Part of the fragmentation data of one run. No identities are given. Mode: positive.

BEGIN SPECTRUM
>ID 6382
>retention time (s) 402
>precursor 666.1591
mass/charge	RA (%)
97.0314	12.2
136.0641	18.3
156.0868	6.1
159.9486	6.1
160.0606	6.1
164.9044	6.1
173.1441	6.1
220.2264	6.1
221.0990	6.1
232.0990	12.2
273.2893	12.2
302.0606	18.3
320.0611	12.2
343.2585	12.2
348.0793	18.3
430.0602	12.2
487.3165	18.3
496.0670	12.2
512.4772	12.2
514.0723	69.7
535.0968	12.2
649.1362	100.0
END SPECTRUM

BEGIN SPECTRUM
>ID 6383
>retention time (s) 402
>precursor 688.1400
mass/charge	RA (%)
86.0782	20.0
136.0625	20.0
246.1385	20.0
250.0921	20.0
261.1237	20.0
287.3306	20.0
294.7292	20.0
310.1895	20.0
332.2766	20.0
334.3394	20.0
341.0593	20.0
348.0741	20.0
352.2027	40.0
367.0709	20.0
381.0329	20.0
422.0222	20.0
432.1232	40.0
483.2609	40.0
514.0692	60.0
649.1362	100.0
671.1436	40.0
688.1359	60.0
END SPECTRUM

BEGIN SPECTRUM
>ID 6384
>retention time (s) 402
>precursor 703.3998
mass/charge	RA (%)
72.9390	5.2
120.9099	5.2
184.0759	5.2
218.9560	5.2
254.8216	5.2
259.0951	5.2
266.9032	5.2
297.0184	5.2
303.0702	5.2
308.1040	5.2
374.0370	5.2
383.0464	5.2
384.1612	5.2
392.9260	5.2
396.1558	5.2
407.0067	10.4
409.0847	5.2
420.1505	5.2
436.7631	5.2
443.2190	5.2
499.2711	10.4
703.4050	100.0
END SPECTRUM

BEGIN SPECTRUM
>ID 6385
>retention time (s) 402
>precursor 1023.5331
mass/charge	RA (%)
187.0010	5.0
218.1686	5.0
221.0572	5.0
230.2571	5.0
233.1557	5.0
279.0533	5.0
297.9686	10.1
327.3024	5.0
337.6988	5.0
400.1181	5.0
415.4194	5.0
446.8270	10.1
466.0510	5.0
482.9581	5.0
490.7943	5.0
502.8795	5.0
505.9316	5.0
512.5599	5.0
522.8402	5.0
560.8444	10.1
703.3863	25.2
1023.5326	100.0
END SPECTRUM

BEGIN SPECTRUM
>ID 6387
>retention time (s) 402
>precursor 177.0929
mass/charge	RA (%)
42.9715	5.1
44.0646	11.8
57.0618	5.9
59.0492	5.9
60.0447	5.9
69.0354	5.9
70.0668	100.0
71.0691	93.0
74.0074	5.9
80.0526	5.9
84.9099	5.9
85.0433	17.7
87.0666	5.9
92.0172	5.9
113.0718	23.6
114.0768	36.4
115.0696	5.9
134.1006	23.6
136.0656	5.9
140.0367	5.9
160.0835	11.8
161.1094	5.9
END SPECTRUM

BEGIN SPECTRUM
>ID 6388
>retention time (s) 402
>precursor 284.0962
mass/charge	RA (%)
43.0499	50.0
57.0565	50.0
70.0691	50.0
71.0702	100.0
76.0219	50.0
85.0317	50.0
86.0963	100.0
93.0446	50.0
105.0019	100.0
110.0732	100.0
110.9848	50.0
118.9199	50.0
134.0957	50.0
136.0705	50.0
137.0608	100.0
152.0605	100.0
155.0647	50.0
171.1010	50.0
179.1252	50.0
181.0357	50.0
189.2367	50.0
228.1164	100.0
END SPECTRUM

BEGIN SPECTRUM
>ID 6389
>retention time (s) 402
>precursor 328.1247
mass/charge	RA (%)
45.0354	16.7
70.0668	100.0
76.0464	16.7
86.0976	33.5
95.0618	33.5
98.9833	33.5
110.0732	50.2
119.8966	16.7
127.0497	33.5
130.0741	16.7
132.0821	16.7
156.0761	33.5
185.0972	33.5
199.0741	50.2
209.0592	33.5
231.1127	33.5
239.0767	83.6
254.1487	33.5
266.0815	33.5
283.0937	50.2
310.0604	33.5
311.1031	50.2
END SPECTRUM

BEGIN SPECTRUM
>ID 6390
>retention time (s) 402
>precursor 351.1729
mass/charge	RA (%)
43.0360	11.9
74.0074	23.9
76.0231	47.7
84.0509	23.9
85.0317	59.7
86.0338	11.9
88.0134	11.9
101.0182	35.8
101.9995	23.9
112.0549	23.9
119.0303	82.4
130.0532	59.7
144.0093	23.9
159.0804	23.9
162.0276	100.0
171.0716	23.9
179.0557	35.8
187.0603	23.9
204.0542	23.9
205.0411	23.9
222.0631	35.8
333.1759	23.9
END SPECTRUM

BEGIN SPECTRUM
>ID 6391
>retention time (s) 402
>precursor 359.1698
mass/charge	RA (%)
70.0668	100.0
84.0457	6.7
88.0780	13.4
116.0743	13.4
127.0861	6.7
130.0661	6.7
155.0857	16.8
175.1283	6.7
181.1075	6.7
185.1010	6.7
205.0894	6.7
212.1101	6.7
213.0876	6.7
244.1820	6.7
262.1212	6.7
END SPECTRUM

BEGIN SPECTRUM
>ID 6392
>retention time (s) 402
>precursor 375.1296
mass/charge	RA (%)
70.0644	12.7
110.0364	100.0
128.0496	33.6
129.1030	12.7
134.0420	4.2
144.0717	4.2
148.0666	4.2
149.9519	4.2
152.0502	8.5
155.0857	12.7
157.0785	4.2
159.1159	8.5
162.1170	4.2
163.0793	8.5
173.0977	4.2
175.0743	4.2
176.0109	4.2
176.1266	4.2
197.0843	8.5
203.0657	8.5
225.0659	12.7
243.0808	35.5
END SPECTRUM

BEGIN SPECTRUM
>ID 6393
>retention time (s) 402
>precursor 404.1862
mass/charge	RA (%)
60.0469	34.2
67.9792	17.1
70.0668	68.3
82.0288	17.1
104.1081	85.4
110.0437	17.1
113.0867	17.1
115.0832	17.1
116.0773	17.1
126.0316	17.1
129.0694	17.1
132.0708	17.1
133.9542	17.1
147.0815	34.2
155.0874	34.2
169.1049	34.2
229.1279	85.4
254.1621	51.2
258.1230	100.0
266.1067	34.2
284.1185	34.2
386.1023	34.2
END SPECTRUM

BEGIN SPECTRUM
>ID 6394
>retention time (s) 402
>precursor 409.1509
mass/charge	RA (%)
49.0354	12.6
69.0716	25.3
70.0679	12.6
86.0950	12.6
103.0882	12.6
104.1081	25.3
122.0902	12.6
130.0452	12.6
133.0432	12.6
141.0330	12.6
143.1236	12.6
146.9877	12.6
156.0287	12.6
164.9187	12.6
166.0269	12.6
184.0776	25.3
216.1181	25.3
226.0770	100.0
254.1531	25.3
259.0789	25.3
336.3103	25.3
368.0485	38.0
END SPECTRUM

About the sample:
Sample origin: Homo sapiens
Mass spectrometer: ABI Sciex 6600 TripleTOF
Material: breast cancer cells
Genotype: YEATS6 knockdown
Strain: MCF-7
Run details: sample source: MCF-7 cell; chromatography: Reversed phase; ACQUITY UPLC BEH Amide (100 x 2.1mm,1.7um)
Study: Untargeted metabolomic profile in control and YEATS4 knockdown MCF-7 cells
Repository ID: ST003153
